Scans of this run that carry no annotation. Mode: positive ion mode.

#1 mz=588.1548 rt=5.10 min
531.1476 (1000); 472.1350 (681); 532.1511 (310); 473.1368 (246); 588.1519 (196); 471.1272 (176); 457.1112 (102); 529.1533 (66); 533.1508 (59); 470.1343 (56); 546.1331 (55); 458.1270 (37); 443.0867 (33); 474.1343 (28); 530.1480 (26); 487.1180 (26); 459.1246 (24); 456.1060 (22)

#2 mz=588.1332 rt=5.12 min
531.1492 (1000); 472.1332 (836); 532.1489 (376); 473.1361 (189); 471.1332 (178); 529.1490 (174); 458.1152 (120); 546.1285 (62); 457.1113 (58); 502.1396 (58); 456.1003 (57); 501.1383 (54); 474.1393 (51); 133.0848 (49); 470.1386 (47); 469.1328 (43); 516.1270 (40); 533.1395 (36)

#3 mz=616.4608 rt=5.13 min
616.4671 (1000); 246.9230 (956); 287.9524 (861); 393.9714 (810); 475.9940 (797); 558.0200 (766); 269.9317 (728); 227.9305 (595); 540.0027 (519); 248.9166 (513); 455.9869 (513); 579.3531 (513); 614.3996 (513); 331.9635 (506); 600.4511 (494); 274.9332 (487); 245.9354 (481); 477.9832 (437)

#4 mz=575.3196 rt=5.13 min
575.3207 (1000); 573.2567 (96); 342.8138 (92); 506.2130 (90); 491.9845 (78); 565.2825 (76); 468.2251 (70); 548.7831 (66); 551.0995 (66); 363.1306 (64); 312.0143 (61); 215.1492 (59); 572.7951 (59); 501.0782 (55); 517.2618 (55); 142.0769 (53); 461.2922 (53); 529.6678 (53)

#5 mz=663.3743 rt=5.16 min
663.3731 (1000); 660.1705 (187); 632.1750 (100); 573.1606 (99); 661.1663 (77); 501.1401 (66); 133.0862 (49); 604.1809 (47); 486.1405 (46); 481.2721 (45); 590.1588 (41); 427.1787 (38); 343.1442 (37); 470.1186 (32); 217.7789 (29); 419.1521 (29); 527.1661 (29); 616.1816 (29)

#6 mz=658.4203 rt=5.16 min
658.4169 (1000); 632.1766 (420); 573.1612 (245); 641.4024 (237); 485.1440 (218); 343.1322 (207); 633.1790 (188); 614.1619 (185); 133.0829 (163); 572.1508 (147); 634.1856 (147); 345.1288 (144); 630.1592 (134); 89.0587 (128); 625.3943 (128); 623.3905 (117); 643.7064 (117); 616.1742 (106)

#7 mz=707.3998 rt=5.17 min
707.3984 (1000); 184.0690 (63); 704.4498 (61); 133.0860 (54); 704.5745 (48); 703.5618 (45); 307.6938 (39); 241.1154 (37); 458.1786 (32); 299.1471 (31); 664.1766 (30); 703.4809 (27); 154.9097 (25); 525.2808 (25); 625.0459 (24); 663.1879 (24); 193.0488 (23); 634.1732 (23)

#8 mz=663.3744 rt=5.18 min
663.3746 (1000); 660.1598 (255); 661.1641 (248); 632.1778 (226); 633.1734 (148); 472.1446 (126); 572.1594 (122); 614.1551 (119); 660.4373 (110); 559.1427 (102); 343.1311 (97); 344.1379 (92); 259.1767 (90); 481.2642 (75); 496.1440 (75); 531.1442 (75); 618.1588 (75); 355.2299 (66)

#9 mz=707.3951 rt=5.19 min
184.0750 (1000); 259.1693 (372); 133.0851 (256); 443.3226 (239); 185.0731 (233); 563.5030 (217); 263.0173 (206); 144.1431 (200); 704.5386 (200); 126.0768 (194); 583.2803 (183); 705.4011 (183); 161.0751 (178); 189.1653 (178); 664.1631 (178); 399.2115 (172); 483.7564 (172); 503.7145 (172)

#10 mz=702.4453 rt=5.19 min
660.1688 (1000); 184.0756 (936); 661.1677 (382); 702.4410 (327); 573.1518 (297); 632.1821 (220); 563.4841 (183); 633.1739 (177); 133.0871 (165); 485.1436 (153); 585.1271 (147); 572.1494 (144); 525.2963 (141); 685.5632 (125); 630.1660 (119); 227.1505 (116); 590.1776 (116); 89.0580 (113)

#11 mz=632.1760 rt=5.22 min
590.1603 (1000); 632.1743 (810); 588.1514 (715); 531.1452 (711); 591.1656 (505); 472.1326 (452); 573.1606 (367); 532.1528 (243); 473.1364 (226); 529.1295 (210); 592.1779 (207); 516.1459 (193); 545.1171 (161); 589.1484 (161); 500.1123 (154); 420.0844 (151); 431.2576 (151); 515.1621 (151)

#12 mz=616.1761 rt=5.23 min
616.1771 (1000); 557.1586 (304); 498.1511 (242); 331.9512 (157); 613.3389 (129); 558.1705 (123); 246.9199 (115); 309.9546 (83); 415.9743 (82); 497.1560 (81); 269.9391 (71); 413.9738 (69); 289.9405 (68); 477.9836 (68); 250.9122 (66); 190.9771 (64); 227.9242 (60); 274.9333 (59)

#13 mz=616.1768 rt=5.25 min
616.1763 (1000); 557.1674 (185); 498.1519 (132); 558.1701 (71); 497.1469 (64); 614.1860 (52); 499.1566 (48); 613.3355 (42); 475.9931 (30); 267.9432 (30); 559.1719 (28); 245.9361 (26); 483.1362 (26); 614.3442 (23); 540.0026 (21); 484.1338 (21); 247.9338 (20); 288.9290 (20)

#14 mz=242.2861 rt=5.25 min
242.2850 (1000); 123.1210 (93); 190.1608 (67); 81.0698 (58); 231.0779 (55)

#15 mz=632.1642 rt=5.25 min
632.1713 (1000); 590.1633 (717); 591.1649 (603); 531.1469 (533); 472.1296 (407); 588.1586 (358); 473.1319 (211); 559.1434 (184); 459.1239 (172); 547.1458 (172); 518.1402 (157); 515.1614 (151); 519.1379 (148); 624.1817 (145); 592.1635 (139); 177.0748 (130); 546.1343 (130); 419.2566 (117)

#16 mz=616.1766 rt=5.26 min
616.1776 (1000); 557.1635 (304); 498.1508 (195); 558.1700 (100); 497.1414 (81); 499.1540 (80); 614.1852 (75); 559.1638 (29); 555.1713 (26); 245.9370 (25); 483.1283 (24); 500.1555 (17); 496.1421 (16); 482.1239 (15); 287.9441 (14); 484.1299 (14); 225.9312 (13); 613.3358 (11)

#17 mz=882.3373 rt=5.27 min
616.1808 (1000); 617.1794 (559); 557.1573 (302); 555.1756 (108); 614.1953 (95); 880.6635 (89); 614.1610 (76); 343.1329 (74); 480.3177 (72); 498.1534 (70); 265.1923 (68); 587.0074 (67); 633.1827 (67); 133.0829 (65); 168.1040 (65); 319.1230 (63); 617.1133 (63); 532.1445 (61)

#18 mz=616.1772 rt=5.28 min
616.1772 (1000); 557.1655 (327); 498.1495 (253); 558.1642 (134); 499.1548 (89); 614.1805 (78); 497.1451 (67); 483.1264 (28); 559.1631 (25); 555.1689 (20); 496.1508 (17); 484.1268 (15); 468.0967 (14); 556.1597 (13); 613.3432 (12); 482.1187 (11); 245.9356 (10); 500.1616 (10)

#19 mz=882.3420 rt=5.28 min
616.1754 (1000); 617.1863 (350); 557.1619 (281); 618.1856 (144); 558.1809 (71); 498.1666 (62); 316.1786 (55); 652.1581 (55); 497.1375 (52); 558.1490 (52); 542.9131 (46); 557.1038 (44); 783.4703 (44); 431.0804 (41); 617.2915 (41); 621.1810 (41); 866.4810 (40); 177.1118 (39)

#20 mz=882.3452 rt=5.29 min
616.1746 (1000); 617.1800 (310); 557.1667 (252); 558.1686 (107); 618.1806 (86); 559.1779 (83); 614.1894 (81); 437.1935 (44); 616.1176 (40); 518.2275 (38); 615.2026 (38); 109.1032 (37); 498.1573 (36); 599.1628 (35); 355.3089 (33); 616.0867 (33); 587.1871 (32); 417.0842 (31)

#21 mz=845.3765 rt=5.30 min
616.1782 (1000); 617.1769 (317); 557.1771 (234); 614.1779 (168); 498.1540 (162); 618.1871 (152); 558.1685 (77); 617.1255 (74); 80.0532 (63); 796.4315 (57); 281.1164 (54); 364.1996 (53); 712.3332 (53); 586.0244 (51); 765.1389 (51); 700.0143 (50); 842.0834 (50); 273.1913 (47)

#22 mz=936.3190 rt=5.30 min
616.1830 (1000); 617.1778 (222); 618.1721 (197); 557.1683 (141); 371.1263 (88); 558.1646 (86); 614.1926 (84); 498.1494 (67); 615.1960 (65); 934.3938 (63); 204.0115 (61); 689.2692 (58); 259.0783 (56); 589.5587 (56); 759.7669 (54); 522.1581 (52); 573.1469 (52); 610.3221 (52)

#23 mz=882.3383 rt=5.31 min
616.1787 (1000); 617.1802 (365); 557.1626 (348); 498.1588 (109); 618.1808 (85); 558.1585 (66); 614.1785 (57); 617.1254 (48); 616.0959 (46); 506.1175 (40); 499.1693 (40); 657.2604 (35); 445.0958 (31); 546.3185 (31); 734.3815 (30); 750.7712 (29); 497.1466 (29); 509.2709 (29)

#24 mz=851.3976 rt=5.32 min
437.1936 (1000); 438.1956 (253); 416.2177 (127); 616.1814 (117); 415.2133 (95); 433.2437 (89); 119.0876 (82); 417.2233 (60); 617.1944 (57); 439.2024 (53); 135.0818 (49); 206.0876 (37); 590.1694 (37); 771.5125 (37); 847.8645 (37); 728.6493 (34); 847.3600 (33); 432.2288 (30)

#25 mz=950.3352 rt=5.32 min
616.1792 (1000); 617.1761 (611); 557.1638 (283); 950.3321 (213); 618.1802 (157); 558.1644 (141); 498.1569 (104); 497.2112 (64); 357.1412 (57); 615.1835 (57); 782.3753 (52); 657.1673 (48); 550.2147 (47); 410.2572 (44); 559.1921 (40); 632.2063 (40); 633.1838 (40); 690.2483 (40)

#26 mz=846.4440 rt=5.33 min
616.1761 (1000); 437.1907 (931); 415.2096 (618); 617.1797 (399); 135.0802 (306); 119.0837 (291); 618.1855 (226); 432.2390 (176); 558.1678 (165); 416.2111 (156); 557.1647 (154); 498.1495 (150); 438.1984 (139); 614.1774 (135); 120.0858 (113); 619.1769 (95); 834.7955 (91); 433.2379 (85)

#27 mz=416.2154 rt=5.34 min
119.0839 (1000); 135.0801 (185); 120.0874 (133); 357.1414 (58); 136.0878 (54); 391.1547 (50); 416.2123 (33); 177.1060 (32); 358.0712 (30); 412.2104 (30); 150.0991 (25); 147.0611 (24); 414.1309 (24); 161.0923 (21); 173.0988 (21); 281.1430 (21); 80.9450 (20)

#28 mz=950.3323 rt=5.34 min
616.1763 (1000); 617.1796 (557); 950.3356 (401); 557.1627 (248); 558.1700 (171); 618.1871 (114); 357.1527 (86); 614.1874 (67); 343.1191 (51); 594.1776 (44); 498.1476 (43); 497.1393 (38); 559.1724 (38); 567.1456 (38); 948.3226 (38); 635.3098 (34); 690.1309 (34); 499.1459 (32)

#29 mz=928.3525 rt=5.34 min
616.1770 (1000); 617.1804 (390); 557.1635 (248); 618.1818 (85); 558.1669 (70); 614.1876 (56); 615.1840 (56); 498.1488 (54); 559.1661 (41); 528.1341 (30); 272.1170 (29); 372.1155 (29); 492.6516 (29); 555.1600 (27); 632.1451 (26); 616.0013 (25); 617.7365 (25); 634.1854 (25)

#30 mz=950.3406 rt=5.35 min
616.1768 (1000); 617.1770 (575); 557.1647 (334); 950.3286 (259); 618.1835 (164); 558.1677 (110); 498.1468 (89); 656.1669 (62); 614.1812 (56); 357.1433 (49); 619.1671 (38); 640.8818 (38); 555.1615 (31); 572.1506 (31); 615.1627 (28); 326.2042 (27); 499.1608 (27); 241.0074 (26)

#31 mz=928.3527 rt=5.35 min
616.1777 (1000); 617.1800 (366); 557.1689 (175); 618.1783 (107); 614.1783 (62); 498.1455 (60); 558.1627 (50); 590.1651 (38); 559.1696 (36); 469.1166 (26); 926.3500 (25); 615.2002 (24); 499.1538 (22); 555.0056 (21)

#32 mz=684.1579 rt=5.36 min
656.1644 (1000); 657.1730 (677); 357.1494 (444); 594.1661 (414); 521.1385 (370); 681.4493 (229); 612.1829 (222); 646.1364 (222); 656.1142 (202); 658.1868 (175); 616.1670 (172); 614.1721 (168); 657.1251 (168); 655.1817 (165); 301.1779 (148); 622.0236 (141); 600.3774 (131); 225.0826 (128)

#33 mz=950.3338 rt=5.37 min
616.1778 (1000); 617.1776 (604); 950.3296 (312); 557.1664 (309); 618.1847 (118); 558.1696 (103); 498.1505 (97); 614.1653 (81); 615.0649 (61); 656.1685 (54); 619.1865 (41); 555.1871 (38); 500.1497 (36); 432.1519 (33); 561.2311 (33); 233.0645 (31); 887.4461 (29); 393.2224 (28)

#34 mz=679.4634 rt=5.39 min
679.4600 (1000); 616.1774 (346); 617.1807 (249); 656.1686 (155); 557.1662 (145); 498.1500 (141); 521.1363 (75); 654.1697 (75); 677.2750 (73); 594.1595 (67); 472.1262 (48); 364.0705 (45); 497.1297 (45); 464.8763 (44); 623.0922 (44); 115.0775 (42); 454.1139 (42); 351.1827 (41)

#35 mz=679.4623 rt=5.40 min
679.4631 (1000); 616.1785 (326); 617.1785 (165); 656.1645 (105); 558.1682 (77); 557.1585 (74); 498.1496 (62); 618.1815 (47); 521.1418 (44); 497.1373 (36); 677.4563 (33); 116.0714 (29); 676.1399 (26); 654.1641 (26); 556.0735 (23); 207.0592 (22); 467.1049 (22); 500.1484 (21)

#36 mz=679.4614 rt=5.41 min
679.4611 (1000); 616.1752 (207); 617.1839 (97); 656.1682 (69); 498.1432 (51); 557.1602 (47); 676.1173 (42); 594.1629 (31); 335.1665 (31); 618.1771 (30); 521.1371 (27); 654.1741 (27); 357.1487 (24); 558.1680 (22); 631.1562 (22); 676.5142 (22); 343.1339 (19); 340.1595 (18)

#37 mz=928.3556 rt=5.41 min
616.1772 (1000); 617.1771 (405); 557.1674 (294); 618.1806 (92); 498.1524 (65); 558.1723 (60); 614.1791 (49); 615.1854 (43); 497.1470 (40); 616.1071 (37); 371.9794 (27); 499.1277 (26); 614.1115 (25); 571.1723 (21)

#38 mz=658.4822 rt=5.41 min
616.1772 (1000); 617.1818 (430); 557.1644 (377); 498.1499 (241); 558.1663 (109); 618.1829 (89); 497.1418 (70); 499.1504 (65); 614.1752 (40); 615.1823 (35); 559.1687 (30); 483.1258 (21)

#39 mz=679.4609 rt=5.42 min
679.4609 (1000); 616.1787 (160); 617.1801 (148); 557.1620 (63); 656.1703 (44); 498.1567 (33); 558.1648 (27); 335.1675 (25); 618.1736 (25); 676.5103 (22); 615.8785 (19); 358.1546 (19); 583.3704 (19); 648.5374 (19); 175.0916 (19); 676.3616 (18); 623.2886 (18); 543.1577 (17)

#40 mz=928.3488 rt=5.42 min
616.1780 (1000); 617.1795 (331); 557.1637 (232); 498.1504 (130); 558.1640 (97); 614.1830 (81); 618.1793 (66); 615.1835 (57); 497.1400 (45); 555.1746 (41); 634.1840 (39); 543.1353 (28); 635.1575 (27); 602.0007 (23); 499.1488 (20)

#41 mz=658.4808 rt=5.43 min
616.1769 (1000); 557.1646 (365); 617.1800 (339); 498.1500 (205); 558.1667 (137); 618.1838 (108); 499.1555 (93); 497.1464 (64); 614.1708 (52); 559.1691 (38); 117.0886 (37); 615.1771 (35); 500.1573 (22); 483.1293 (21)

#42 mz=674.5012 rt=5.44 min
616.1791 (1000); 617.1714 (507); 557.1613 (299); 614.1862 (245); 632.1701 (205); 674.5081 (198); 656.1692 (135); 521.1392 (134); 498.1585 (126); 558.1271 (101); 175.1281 (96); 633.1762 (89); 89.0606 (83); 117.0925 (79); 657.1785 (71); 189.0867 (64); 559.1662 (63); 657.4698 (63)

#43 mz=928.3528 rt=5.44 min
616.1790 (1000); 617.1832 (329); 557.1629 (309); 618.1859 (133); 498.1497 (116); 614.1704 (95); 615.1855 (65); 513.1479 (43); 558.1759 (41); 614.2172 (38); 499.0136 (37); 555.1829 (34); 590.1342 (34); 599.6437 (34); 357.1485 (33); 476.0213 (33); 555.1487 (33); 615.1149 (33)

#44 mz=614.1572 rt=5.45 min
557.1637 (1000); 498.1500 (738); 558.1677 (317); 497.1444 (222); 499.1514 (186); 483.1272 (72); 496.1535 (70); 555.1687 (60); 559.1669 (45); 482.1206 (42); 556.1705 (35); 572.1461 (34); 484.1347 (31); 500.1588 (30); 495.1492 (20)

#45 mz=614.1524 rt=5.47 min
557.1639 (1000); 498.1507 (684); 558.1668 (299); 497.1436 (202); 499.1553 (192); 496.1524 (71); 483.1284 (66); 555.1697 (60); 559.1714 (40); 484.1304 (32); 572.1471 (31); 500.1562 (30); 482.1180 (29); 556.1636 (22)

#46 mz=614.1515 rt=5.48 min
557.1638 (1000); 498.1498 (844); 558.1680 (392); 497.1429 (254); 499.1522 (218); 572.1501 (78); 483.1260 (76); 555.1647 (75); 559.1722 (66); 500.1560 (61); 484.1297 (59); 496.1536 (56); 556.1703 (38); 573.1523 (27); 485.1516 (26)

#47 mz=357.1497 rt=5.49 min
354.0647 (1000); 104.0791 (944); 323.2447 (889); 335.1913 (805); 343.1129 (778); 85.0278 (722); 314.1858 (694); 131.0381 (666); 312.0839 (666); 321.2537 (666); 341.2645 (666); 336.0792 (611); 215.0852 (583); 279.2540 (583); 332.2029 (556); 275.1830 (528); 342.2602 (528); 207.1347 (500)

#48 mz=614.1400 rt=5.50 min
557.1629 (1000); 498.1509 (643); 558.1689 (287); 497.1443 (196); 499.1527 (164); 483.1258 (84); 572.1520 (71); 559.1738 (69); 555.1687 (61); 556.1755 (37); 500.1573 (35); 484.1290 (31); 513.1320 (29); 573.1528 (27); 496.1449 (27); 468.0959 (25); 528.1572 (22); 485.1383 (22)

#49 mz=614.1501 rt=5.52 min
557.1630 (1000); 498.1505 (812); 558.1677 (385); 499.1525 (229); 497.1451 (226); 572.1495 (91); 483.1323 (70); 555.1693 (65); 559.1650 (64); 573.1526 (46); 528.1514 (42); 500.1627 (40); 468.1037 (40); 485.1342 (40); 496.1653 (40); 527.1595 (29); 495.1410 (29); 526.1382 (29)

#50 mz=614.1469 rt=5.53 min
557.1643 (1000); 498.1485 (690); 558.1671 (370); 499.1536 (245); 497.1424 (233); 555.1644 (107); 526.1459 (74); 496.1574 (67); 572.1515 (66); 527.1512 (66); 483.1285 (65); 573.1565 (50); 500.1400 (40); 513.1348 (39); 469.1141 (39); 559.1713 (34); 468.1058 (33); 528.1636 (30)

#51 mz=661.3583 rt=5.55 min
617.1824 (1000); 558.1700 (500); 619.1728 (297); 616.1729 (290); 499.1533 (287); 618.1741 (261); 498.1488 (226); 349.1809 (131); 633.1777 (123); 531.1605 (97); 428.3184 (95); 484.1298 (95); 500.1840 (92); 376.2277 (90); 558.2155 (90); 177.1138 (87); 236.0895 (87); 614.1537 (87)

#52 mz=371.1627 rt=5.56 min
371.1649 (1000); 227.1377 (103); 179.1060 (97); 351.2794 (97); 235.0877 (91); 288.0977 (85); 251.1819 (79); 121.1028 (73); 241.0943 (73); 187.1089 (70); 268.2631 (65); 269.2704 (62); 355.2592 (62); 329.1880 (59); 137.1330 (56); 327.1407 (53); 369.2297 (47)

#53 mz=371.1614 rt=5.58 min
371.1600 (1000); 235.1753 (127); 355.2473 (116); 348.9997 (99); 147.0643 (94); 290.1950 (88); 305.0971 (80); 353.2955 (80); 328.1907 (69); 346.2068 (61); 247.9287 (52); 105.0683 (50); 133.0822 (50); 210.0579 (50); 266.0606 (44)

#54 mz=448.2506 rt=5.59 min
419.1696 (1000); 448.2551 (641); 401.1581 (213); 426.1423 (197); 437.1927 (171); 383.1589 (165); 250.1883 (149); 444.1527 (140); 385.1138 (133); 145.1033 (124); 405.1588 (108); 185.0086 (105); 363.0796 (105); 387.1590 (105); 402.1862 (102); 400.1667 (95); 122.0240 (92); 319.1893 (92)

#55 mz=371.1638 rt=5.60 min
371.1626 (1000); 283.0771 (161); 107.0907 (138); 92.0587 (114); 147.1131 (114); 227.0926 (114); 351.1263 (101); 97.1003 (94); 353.2479 (87); 103.0487 (81); 201.0154 (81); 347.2057 (77); 233.2316 (74); 330.1048 (74); 340.8741 (74); 91.0511 (60); 227.1288 (60); 311.2206 (60)

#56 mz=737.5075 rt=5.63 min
737.4993 (1000); 735.4932 (72); 221.1442 (68); 177.1005 (60); 613.2490 (58); 599.3748 (55); 164.0803 (54); 394.2184 (49); 660.7585 (47); 735.3909 (47); 306.1638 (46); 375.2186 (46); 439.2058 (46); 597.0237 (46); 679.2946 (46); 298.9804 (44); 402.7257 (44); 458.7094 (44)

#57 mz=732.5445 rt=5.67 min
732.5490 (1000); 715.5304 (312); 175.1354 (268); 117.0897 (227); 184.0700 (113); 487.3215 (108); 288.2880 (99); 209.1337 (91); 299.1084 (91); 483.3723 (91); 387.1667 (88); 572.1496 (88); 614.7330 (86); 331.1299 (83); 725.9739 (77); 180.0924 (75); 325.2048 (75); 176.1397 (72)

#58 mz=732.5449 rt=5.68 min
732.5472 (1000); 195.1177 (302); 184.0737 (291); 107.0857 (275); 424.8504 (258); 350.2503 (231); 419.1849 (231); 393.2397 (220); 706.7477 (214); 594.1259 (209); 715.5233 (209); 241.1498 (203); 574.8244 (198); 234.1255 (187); 523.8270 (187); 157.0943 (181); 401.1624 (181); 653.3995 (181)

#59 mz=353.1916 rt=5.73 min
353.1912 (1000); 118.0751 (152); 351.2025 (152); 184.0751 (135); 293.1789 (125); 234.1860 (121); 141.1078 (118); 169.1557 (114); 99.0630 (107); 233.1278 (104); 233.1566 (104); 297.0914 (104); 154.0657 (100); 222.0454 (100); 205.0961 (97); 297.1336 (86); 109.1049 (80); 133.1030 (80)

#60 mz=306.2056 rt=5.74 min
244.1685 (1000); 306.2082 (560); 229.1508 (461); 245.1755 (175); 200.1121 (94); 297.1331 (85); 228.1775 (77); 109.0753 (73); 151.0731 (73); 244.0788 (68); 274.0158 (66); 247.1610 (62); 156.9483 (60); 158.0758 (60); 286.9838 (60); 107.0821 (58); 167.0844 (56); 214.1284 (56)

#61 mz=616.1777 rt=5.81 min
616.1788 (1000); 557.1644 (396); 498.1508 (297); 558.1694 (141); 499.1531 (120); 614.1716 (103); 497.1418 (73); 413.9778 (70); 558.0140 (69); 572.1492 (65); 613.3420 (53); 177.1150 (50); 227.9261 (49); 573.1427 (46); 289.9422 (45); 558.1097 (39); 331.9443 (35); 265.1638 (33)

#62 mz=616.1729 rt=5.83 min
616.1780 (1000); 557.1672 (327); 498.1473 (230); 558.1663 (206); 499.1571 (198); 614.1753 (134); 210.9197 (103); 331.9550 (95); 247.9314 (80); 245.9354 (77); 613.3362 (74); 477.9928 (72); 483.1305 (72); 572.1478 (71); 243.9424 (70); 246.9175 (66); 393.9680 (66); 291.9407 (63)

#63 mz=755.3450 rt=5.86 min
755.3432 (1000); 753.3657 (539); 695.3317 (314); 696.3237 (205); 633.3244 (171); 251.1126 (147); 313.2210 (147); 635.2963 (147); 261.1294 (136); 693.3732 (119); 106.0837 (102); 135.1110 (102); 455.2460 (102); 211.1421 (99); 387.1672 (96); 653.9299 (96); 739.6367 (96); 402.1560 (92)

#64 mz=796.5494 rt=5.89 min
796.5493 (1000); 184.0745 (208); 113.0644 (143); 794.3491 (121); 81.0698 (117); 483.3848 (114); 635.2347 (111); 400.2287 (107); 583.9073 (107); 371.1641 (104); 794.7361 (98); 794.8467 (98); 119.0996 (94); 175.1349 (94); 83.0507 (88); 183.0328 (85); 348.1930 (85); 555.2564 (85)

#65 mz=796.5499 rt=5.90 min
796.5483 (1000); 184.0710 (140); 371.1523 (109); 793.5802 (103); 372.1692 (97); 792.6064 (94); 793.9855 (79); 303.2757 (73); 557.1631 (69); 675.3525 (69); 157.0898 (66); 448.3217 (64); 616.1876 (64); 767.3668 (64); 505.3369 (62); 485.8510 (58); 699.6086 (58); 433.2313 (54)

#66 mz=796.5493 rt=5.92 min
796.5470 (1000); 445.3620 (87); 177.0208 (69); 466.0952 (66); 133.0905 (62); 395.2180 (62); 446.8753 (58); 727.0526 (58); 744.4266 (58); 175.1288 (56); 184.0684 (55); 779.5946 (53); 131.0852 (51); 337.1989 (51); 476.2646 (51); 503.4469 (49); 691.9726 (49); 693.3939 (49)

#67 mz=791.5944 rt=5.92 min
175.1345 (1000); 791.5919 (917); 184.0769 (731); 117.0905 (648); 789.6862 (472); 603.5335 (435); 233.1796 (426); 695.3985 (380); 636.0516 (343); 773.5497 (324); 291.2152 (315); 693.4785 (315); 89.0590 (296); 520.9839 (287); 773.5097 (287); 490.2513 (278); 455.2285 (259); 477.2178 (259)

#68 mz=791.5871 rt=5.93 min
791.5915 (1000); 233.1683 (834); 103.0749 (633); 117.0901 (615); 184.0732 (615); 448.2476 (404); 371.1592 (394); 693.4749 (349); 441.3919 (321); 273.1793 (293); 309.2212 (293); 168.0624 (275); 175.1286 (275); 454.7022 (275); 703.3363 (275); 121.0945 (266); 366.1663 (257); 427.1769 (257)

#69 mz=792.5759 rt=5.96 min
790.5843 (1000); 117.0905 (620); 792.5793 (587); 184.0716 (467); 133.0863 (252); 89.0564 (190); 168.0380 (186); 693.4704 (149); 734.3842 (149); 584.3386 (145); 602.7356 (136); 694.4703 (136); 297.0998 (132); 715.5032 (132); 187.1469 (128); 241.1384 (128); 371.1888 (128); 186.0738 (120)

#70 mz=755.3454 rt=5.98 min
753.4945 (1000); 755.3495 (973); 253.1966 (304); 753.3759 (279); 695.3308 (222); 313.2155 (149); 515.2620 (107); 575.2738 (98); 254.1938 (96); 635.3074 (96); 167.0860 (84); 134.1470 (80); 679.0245 (78); 752.3783 (75); 437.1990 (71); 335.2182 (67); 483.3310 (67); 363.0572 (65)

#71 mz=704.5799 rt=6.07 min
184.0737 (1000); 704.5786 (130); 185.0766 (74); 563.4958 (50); 124.9996 (39); 605.4093 (26)

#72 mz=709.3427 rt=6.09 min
184.0749 (1000); 709.3449 (591); 705.5792 (151); 436.2069 (138); 185.0717 (133); 157.0987 (127); 649.3134 (127); 706.5854 (125); 590.2978 (122); 564.5004 (98); 156.1209 (96); 529.2702 (96); 673.1229 (96); 243.1199 (93); 504.7451 (93); 89.0521 (90); 530.2636 (90); 101.8669 (88)

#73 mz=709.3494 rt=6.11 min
184.0741 (1000); 185.0756 (353); 705.6050 (268); 133.0868 (210); 707.6089 (152); 706.5876 (143); 469.2596 (122); 529.3105 (112); 347.1697 (106); 133.0626 (100); 707.4854 (94); 186.1322 (91); 186.0784 (88); 209.0701 (85); 221.1277 (85); 397.1375 (85); 446.2577 (85); 572.4691 (85)

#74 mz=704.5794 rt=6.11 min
184.0732 (1000); 185.0765 (91); 563.5072 (73); 704.5750 (60); 125.0041 (31); 255.2716 (25); 616.8019 (24); 564.5091 (23); 177.1115 (23); 677.7081 (21)

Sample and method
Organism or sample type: Homo sapiens
Mass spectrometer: maXis impact HD
Sample: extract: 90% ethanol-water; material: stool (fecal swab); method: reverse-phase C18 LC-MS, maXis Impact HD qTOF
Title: American Gut Phase 1 - Metabolomics
